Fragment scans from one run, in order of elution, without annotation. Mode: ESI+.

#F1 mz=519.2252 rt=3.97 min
high [>20%]: 150.133 225.050 261.154 276.132 294.182 412.755 415.032 492.908 498.496 501.308 507.508 510.241 516.299 517.274

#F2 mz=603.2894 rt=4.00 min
high [>20%]: 261.108 365.135 366.138 | mid [5-20%]: 131.081 147.081 159.080 199.108 262.111 283.087 296.092 339.193 367.142 518.357 571.181

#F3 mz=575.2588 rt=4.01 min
high [>20%]: 261.111 337.104 338.108 | mid [5-20%]: 113.061 163.110 189.107 262.116 311.076 340.074 357.126 365.138 424.883 531.521 555.370

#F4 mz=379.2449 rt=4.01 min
high [>20%]: 118.921 121.040 139.050 140.053 160.987 172.113 257.996 258.102 259.111 283.157 299.182 310.062 339.092 371.161

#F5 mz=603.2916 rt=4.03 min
high [>20%]: 365.137 366.141 | mid [5-20%]: 112.074 219.121 223.062 254.130 261.112 262.116 265.156 282.041 317.675 343.207 369.137 434.278

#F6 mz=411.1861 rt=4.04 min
high [>20%]: 93.064 123.080 153.092 159.080 185.096 219.177 226.086 261.107 277.074 278.158 281.103 288.123 337.153 356.166

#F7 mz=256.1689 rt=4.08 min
high [>20%]: 163.075 | mid [5-20%]: 105.034 117.091 164.079 239.127 | low [<5%]: 101.057 106.036 123.042 161.995 173.124 195.128 197.082 198.083 240.139

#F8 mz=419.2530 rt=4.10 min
high [>20%]: 213.112 227.127 231.124 245.137 383.206 401.217 | mid [5-20%]: 125.094 189.113 214.118 217.141 228.130 384.213 402.222 403.232

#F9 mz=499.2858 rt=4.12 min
high [>20%]: 261.110 262.113 | mid [5-20%]: 113.072 122.037 135.044 209.155 259.097 265.023 275.205 435.323 443.186 465.271 496.287 496.321

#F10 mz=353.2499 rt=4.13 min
high [>20%]: 111.099 115.055 141.094 183.097 195.095 211.132 335.170 351.207

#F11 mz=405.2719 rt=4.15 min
high [>20%]: 217.143 227.127 245.139 387.237 388.240 | mid [5-20%]: 171.103 181.050 189.112 193.120 218.144 228.129 369.226 370.226 | low [<5%]: 246.142

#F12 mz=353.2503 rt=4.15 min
high [>20%]: 111.080 132.100 135.076 181.082 183.132 192.145 193.197 195.086 198.105 222.101 229.160 275.175 295.291 351.213

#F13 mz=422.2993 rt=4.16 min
high [>20%]: 387.237 | mid [5-20%]: 107.088 149.070 189.115 199.136 217.143 219.059 227.126 245.136 277.167 295.117 369.230 370.225 388.246

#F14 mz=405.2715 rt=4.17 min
high [>20%]: 227.125 245.137 387.239 | mid [5-20%]: 125.097 171.100 189.111 203.100 217.143 227.064 369.230 385.226 388.240 403.203 | low [<5%]: 207.066

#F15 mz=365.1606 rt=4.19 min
high [>20%]: 105.034 125.054 143.103 162.096 167.072 168.055 213.223 250.103 297.163 331.156 335.082 348.186 363.174 363.218

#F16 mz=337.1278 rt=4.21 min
high [>20%]: 207.138 229.094 273.150 280.145 309.192 313.064 319.190 335.128 335.192 335.219

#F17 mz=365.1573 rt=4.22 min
high [>20%]: 109.063 115.050 143.068 179.105 207.098 215.102 246.106 271.071 359.069 363.219

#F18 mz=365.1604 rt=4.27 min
high [>20%]: 149.026 157.061 157.081 179.100 199.052 211.133 213.057 220.173 280.024 290.165 291.681 340.219 350.203 362.907

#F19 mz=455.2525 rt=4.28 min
high [>20%]: 107.081 119.088 185.077 265.140 267.115 313.183 335.173 349.273 369.232 438.269 449.262 452.317 453.276 453.321

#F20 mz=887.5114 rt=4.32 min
high [>20%]: 455.224 456.231 | mid [5-20%]: 105.069 151.073 177.083 189.126 281.173 415.238 426.252 457.223 556.297 628.002 631.335 736.653

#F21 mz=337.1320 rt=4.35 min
high [>20%]: 101.952 111.074 143.077 156.076 169.101 175.110 180.102 205.077 208.069 211.095 222.937 266.180 335.183 335.228

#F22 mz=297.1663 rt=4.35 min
high [>20%]: 107.049 257.248 | mid [5-20%]: 105.069 108.052 109.108 133.065 135.076 239.238 258.249 275.259 276.257 | low [<5%]: 93.070 131.103 278.227

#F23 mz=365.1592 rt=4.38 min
high [>20%]: 141.089 155.069 155.106 163.070 165.127 191.108 195.106 249.122 282.251 290.836 303.853 328.200 345.184 363.213

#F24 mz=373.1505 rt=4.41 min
high [>20%]: 153.018 154.022 163.075 251.068 255.057 296.061 299.053 313.066 315.087 325.074 327.050 341.066 358.105 371.233

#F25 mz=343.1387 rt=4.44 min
high [>20%]: 105.034 106.035 139.145 153.018 163.076 164.079 169.103 175.149 181.015 182.113 199.028 211.135 284.066 313.067

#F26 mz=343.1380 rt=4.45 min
high [>20%]: 105.034 163.076 | mid [5-20%]: 135.040 137.097 153.022 164.078 171.031 175.149 243.101 285.073 293.210 311.218 313.067 328.097

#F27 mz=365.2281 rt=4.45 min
high [>20%]: 93.041 108.057 139.047 147.117 149.021 194.041 223.094 257.284 265.143 280.171 332.177 347.259 363.176 363.221

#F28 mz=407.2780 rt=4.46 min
high [>20%]: 95.058 102.066 105.069 121.039 137.094 139.050 141.128 240.163 261.112 349.110 371.252 373.239 389.236 390.311

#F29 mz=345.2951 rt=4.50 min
high [>20%]: 163.074 226.216 | mid [5-20%]: 105.032 120.064 155.108 164.075 209.149 227.220 | low [<5%]: 135.085 139.075 165.079 165.127 301.204 309.204

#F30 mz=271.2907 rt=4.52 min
high [>20%]: 240.232 254.248 | mid [5-20%]: 105.071 117.995 155.118 158.962 163.123 217.089 227.109 235.161 241.233 247.231 263.107 269.138

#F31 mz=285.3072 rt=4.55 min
high [>20%]: 240.231 | mid [5-20%]: 97.101 103.076 103.123 117.068 123.116 129.094 135.118 139.114 139.967 149.131 241.234 254.086 283.150

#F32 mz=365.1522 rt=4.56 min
high [>20%]: 149.021 159.078 160.115 204.076 209.112 211.065 221.115 245.196 275.205 293.143 319.268 333.207 342.151 363.120

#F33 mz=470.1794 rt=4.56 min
high [>20%]: 93.068 125.094 133.089 174.070 224.131 225.115 283.164 313.148 315.146 324.143 421.227 436.286 437.354 468.284

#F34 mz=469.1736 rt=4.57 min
high [>20%]: 126.989 133.108 155.106 156.021 179.105 267.190 303.087 317.243 321.153 409.232 417.307 425.122 431.280 451.334

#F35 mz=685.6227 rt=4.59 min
high [>20%]: 240.232 343.296 | mid [5-20%]: 109.102 241.235 344.296 345.297 365.277 | low [<5%]: 124.082 159.068 183.173 243.139 344.217 347.203 475.288

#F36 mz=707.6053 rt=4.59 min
high [>20%]: 177.114 240.232 307.273 365.276 | mid [5-20%]: 211.120 259.169 262.214 265.146 276.135 343.291 366.276 381.244 559.665 567.698

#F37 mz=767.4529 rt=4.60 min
high [>20%]: 307.265 365.278 | mid [5-20%]: 114.076 126.050 160.085 169.101 240.232 255.156 262.210 263.217 308.282 365.141 366.274 425.123

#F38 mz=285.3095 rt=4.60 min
high [>20%]: 113.135 127.112 131.108 135.085 136.122 142.965 162.104 165.089 195.167 206.203 207.107 229.212 240.231 250.149

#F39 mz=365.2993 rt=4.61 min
high [>20%]: 126.050 157.122 262.213 307.271 363.210 | mid [5-20%]: 136.085 147.079 156.076 175.128 196.101 228.105 240.233 242.235 321.297

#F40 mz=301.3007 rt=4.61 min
high [>20%]: 240.232 | mid [5-20%]: 93.072 105.075 109.099 112.991 113.059 121.105 147.067 191.177 207.129 241.236 247.136 284.262 299.164

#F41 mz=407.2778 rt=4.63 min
high [>20%]: 91.056 121.039 123.116 139.050 171.108 173.120 216.048 229.148 251.200 348.264 359.246 369.229 405.154 405.254

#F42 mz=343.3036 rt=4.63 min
high [>20%]: 240.232 241.235 | mid [5-20%]: 105.031 163.076 | low [<5%]: 146.070 151.148 164.080 239.052 275.083 283.189 303.153 307.157 309.189 341.264

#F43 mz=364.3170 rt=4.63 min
high [>20%]: 121.097 123.039 147.052 149.908 163.077 216.174 234.050 243.098 246.915 322.987 326.262 327.232 348.208 349.210

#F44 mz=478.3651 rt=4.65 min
high [>20%]: 117.038 124.046 156.118 175.131 261.109 280.098 316.285 317.288 319.200 339.186 447.129 475.269 | mid [5-20%]: 155.096 264.241

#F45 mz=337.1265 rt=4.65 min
high [>20%]: 127.979 143.108 157.081 193.086 239.237 277.180 319.083 326.092 335.114 335.221

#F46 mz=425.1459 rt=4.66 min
high [>20%]: 109.066 119.088 139.108 143.011 211.103 224.114 250.190 251.131 320.138 337.105 393.256 395.075 410.097 423.206

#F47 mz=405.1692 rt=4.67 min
high [>20%]: 403.139 | mid [5-20%]: 183.030 211.023 259.059 301.070 330.072 357.061 373.090 388.114 | low [<5%]: 189.054 258.051 315.051 329.062 358.070

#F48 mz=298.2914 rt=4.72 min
high [>20%]: 257.247 280.263 | mid [5-20%]: 135.120 143.068 159.144 201.161 239.234 240.233 250.254 258.253 275.258 276.261 279.193 281.267

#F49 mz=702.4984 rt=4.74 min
high [>20%]: 280.262 298.275 316.284 317.289 | mid [5-20%]: 107.081 250.252 251.254 260.233 263.242 278.247 279.250 281.266 299.277 365.133

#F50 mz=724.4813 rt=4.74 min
high [>20%]: 409.159 410.164 | mid [5-20%]: 107.083 121.073 133.103 219.136 278.164 316.276 334.291 347.189 521.257 534.918 616.862 628.361

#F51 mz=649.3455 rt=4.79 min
high [>20%]: 111.045 127.076 155.071 156.074 217.108 337.105 605.277 647.413 | mid [5-20%]: 101.060 171.102 261.109 309.168 311.191 365.156

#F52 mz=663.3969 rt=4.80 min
high [>20%]: 155.070 649.306 | mid [5-20%]: 111.044 113.059 173.080 217.107 650.310 | low [<5%]: 101.059 107.085 112.049 137.059 175.075 397.223 651.322

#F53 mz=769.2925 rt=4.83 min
high [>20%]: 335.222 336.224 337.105 338.109 455.130 | mid [5-20%]: 173.132 288.287 341.204 343.030 418.754 440.119 456.137 479.114 666.381

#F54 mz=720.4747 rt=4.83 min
high [>20%]: 288.290 403.103 433.149 434.151 | mid [5-20%]: 209.108 270.277 283.836 289.292 335.221 345.059 385.087 404.103 405.107 455.128

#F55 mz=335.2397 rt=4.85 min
high [>20%]: 149.059 150.065 151.116 221.021 242.244 257.245 262.250 278.144 280.236 298.275 299.288 316.286 317.289 333.197

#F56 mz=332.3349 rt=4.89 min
high [>20%]: 105.032 149.060 150.061 316.286 | mid [5-20%]: 137.098 149.082 187.968 212.237 269.026 270.274 279.240 298.268 299.219 315.150

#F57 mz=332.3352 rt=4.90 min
high [>20%]: 149.059 | mid [5-20%]: 131.081 150.066 155.107 163.110 173.119 201.114 206.138 229.103 264.271 270.275 294.284 313.053 316.292

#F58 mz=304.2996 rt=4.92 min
high [>20%]: 266.125 268.264 286.273 | mid [5-20%]: 113.059 121.066 128.055 129.067 136.044 144.099 224.233 240.000 242.251 256.263 287.279

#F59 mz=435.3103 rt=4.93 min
high [>20%]: 121.039 139.050 205.063 247.183 251.125 252.068 291.155 325.138 330.252 336.153 358.128 433.200 433.258

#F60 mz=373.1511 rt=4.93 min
high [>20%]: 121.099 183.027 184.035 211.025 229.050 237.227 272.065 285.040 296.078 299.057 300.066 313.102 343.081 344.090

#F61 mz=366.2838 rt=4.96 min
high [>20%]: 280.191 329.050 348.253 349.254 | mid [5-20%]: 119.073 119.088 156.063 206.958 212.119 216.147 231.106 237.959 243.100 320.121

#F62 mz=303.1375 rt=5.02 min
high [>20%]: 113.058 173.082 190.136 199.047 212.011 214.074 219.958 222.190 225.220 256.264 269.186 285.276 287.203 301.142

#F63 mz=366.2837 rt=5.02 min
high [>20%]: 209.112 243.103 348.255 | mid [5-20%]: 120.086 145.104 152.110 170.080 240.102 245.150 286.153 304.279 349.257 350.252 364.181

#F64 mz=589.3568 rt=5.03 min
high [>20%]: 143.108 213.112 227.127 383.207 397.218 401.218 402.218 415.235 553.300 571.313 572.318 | mid [5-20%]: 338.103 535.287 554.303

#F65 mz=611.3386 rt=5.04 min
high [>20%]: 107.079 152.981 227.132 245.066 249.081 263.082 351.022 367.207 382.254 480.295 511.247 541.953 573.315 609.321

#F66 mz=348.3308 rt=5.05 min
high [>20%]: 123.081 181.085 183.116 201.164 203.137 211.100 237.218 255.107 265.218 270.280 312.301 330.298 331.298 331.359

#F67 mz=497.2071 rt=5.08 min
high [>20%]: 93.068 132.107 147.123 171.079 187.146 287.058 287.115 312.231 333.193 336.212 337.098 354.080 368.698 414.461

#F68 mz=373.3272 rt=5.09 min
high [>20%]: 254.248 | mid [5-20%]: 149.056 255.251 336.288 | low [<5%]: 105.032 120.064 173.132 217.084 231.157 254.308 256.259 278.168 313.210 371.153

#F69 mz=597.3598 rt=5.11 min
high [>20%]: 93.070 97.101 125.095 211.063 267.177 286.264 347.167 364.238 393.240 411.246 437.213 494.025 517.158 595.346

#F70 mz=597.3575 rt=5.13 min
high [>20%]: 557.095 565.286 595.348 | mid [5-20%]: 169.083 223.141 270.205 303.160 326.157 336.197 357.233 437.782 477.319 543.602 594.287

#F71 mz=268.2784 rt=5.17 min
high [>20%]: 91.054 95.086 123.118 125.091 131.083 139.073 149.128 153.087 169.053 178.057 227.082 236.090 245.092 246.091

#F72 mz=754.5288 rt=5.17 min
high [>20%]: 437.194 438.196 | mid [5-20%]: 415.207 439.195 | low [<5%]: 97.067 109.066 115.055 167.080 207.135 211.089 231.036 254.162 483.748 628.391

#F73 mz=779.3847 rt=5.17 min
high [>20%]: 437.193 438.195 | mid [5-20%]: 95.054 149.055 268.262 318.298 366.188 383.202 416.205 439.208 652.120 745.802 761.422 776.450

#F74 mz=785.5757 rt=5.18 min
high [>20%]: 268.264 371.327 372.330 | mid [5-20%]: 269.267 | low [<5%]: 211.204 270.271 373.333

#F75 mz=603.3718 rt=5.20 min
high [>20%]: 227.127 397.221 415.233 567.315 585.326 | mid [5-20%]: 97.099 125.096 171.099 189.110 228.132 398.224 416.236 568.319 586.331

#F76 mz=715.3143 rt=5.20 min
high [>20%]: 117.034 137.060 145.027 177.054 203.105 247.060 327.157 | mid [5-20%]: 178.061 189.092 295.133 326.154 415.206 437.188 521.216

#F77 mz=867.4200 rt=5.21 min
high [>20%]: 453.167 454.172 | mid [5-20%]: 183.113 316.337 437.195 455.169 537.286 610.607 | low [<5%]: 135.078 207.115 227.125 261.176 354.289 439.185

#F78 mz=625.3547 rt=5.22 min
high [>20%]: 102.066 125.059 191.103 201.164 248.103 254.910 309.178 337.101 366.141 366.213 377.463 416.230 495.059 613.243

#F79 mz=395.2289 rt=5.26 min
high [>20%]: 177.091 273.171 | mid [5-20%]: 105.033 129.054 149.026 151.030 178.095 196.110 201.112 229.112 355.098 359.258 377.195 393.314

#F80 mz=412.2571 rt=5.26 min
high [>20%]: 105.033 119.087 177.091 178.094 | mid [5-20%]: 106.035 111.045 195.104 201.111 202.114 219.142 273.170 274.168 307.133 377.199

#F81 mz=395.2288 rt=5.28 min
high [>20%]: 177.091 273.172 | mid [5-20%]: 105.034 109.103 129.056 178.094 193.084 201.113 303.188 319.129 359.246 362.256 375.234 377.205

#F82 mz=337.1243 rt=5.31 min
high [>20%]: 335.220 | mid [5-20%]: 112.084 191.105 195.136 196.121 208.069 233.153 264.257 277.094 281.177 285.094 301.124 310.056 331.120

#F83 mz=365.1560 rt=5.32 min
high [>20%]: 93.070 121.101 135.110 165.023 205.072 224.171 243.098 275.201 327.217 329.187 346.226 348.255 363.208

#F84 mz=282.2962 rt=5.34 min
high [>20%]: 101.060 105.070 135.039 135.117 179.070 183.199 205.194 211.205 247.136 252.268 253.294 264.266 265.150 265.268

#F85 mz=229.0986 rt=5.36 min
high [>20%]: 105.034 151.039 | mid [5-20%]: 95.048 108.019 150.981 152.043 163.937 167.108 181.952 188.097 209.163 211.129 227.113 227.139

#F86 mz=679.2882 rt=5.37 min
high [>20%]: 337.103 365.135 366.141 | mid [5-20%]: 235.107 338.105 365.186 367.148 523.243 531.310 601.840 | low [<5%]: 105.031 235.024 237.150 249.153

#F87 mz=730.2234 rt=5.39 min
high [>20%]: 416.063 434.073 | mid [5-20%]: 149.060 160.989 197.012 215.025 266.057 267.057 309.038 337.104 353.212 417.064 435.080 436.088

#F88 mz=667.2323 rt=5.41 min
high [>20%]: 353.079 354.082 | mid [5-20%]: 149.059 187.146 191.039 238.147 309.119 327.149 351.183 352.130 354.656 463.936 475.128 509.734

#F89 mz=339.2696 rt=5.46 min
high [>20%]: 337.103 | mid [5-20%]: 212.082 | low [<5%]: 149.063 159.962 178.975 181.149 182.057 189.066 213.088 219.030 229.112 247.123 265.134 329.119

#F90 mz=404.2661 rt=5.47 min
high [>20%]: 107.049 135.080 191.106 237.148 238.150 | mid [5-20%]: 95.049 119.058 130.081 161.094 173.102 192.111 227.131 245.140 323.173

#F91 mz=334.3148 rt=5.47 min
high [>20%]: 149.059 | mid [5-20%]: 105.034 150.064 263.236 332.315 | low [<5%]: 106.035 117.068 165.156 169.119 221.222 231.085 245.228 281.246 299.254

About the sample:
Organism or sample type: Homo sapiens
Mass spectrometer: maXis
Material: skin swab
Project: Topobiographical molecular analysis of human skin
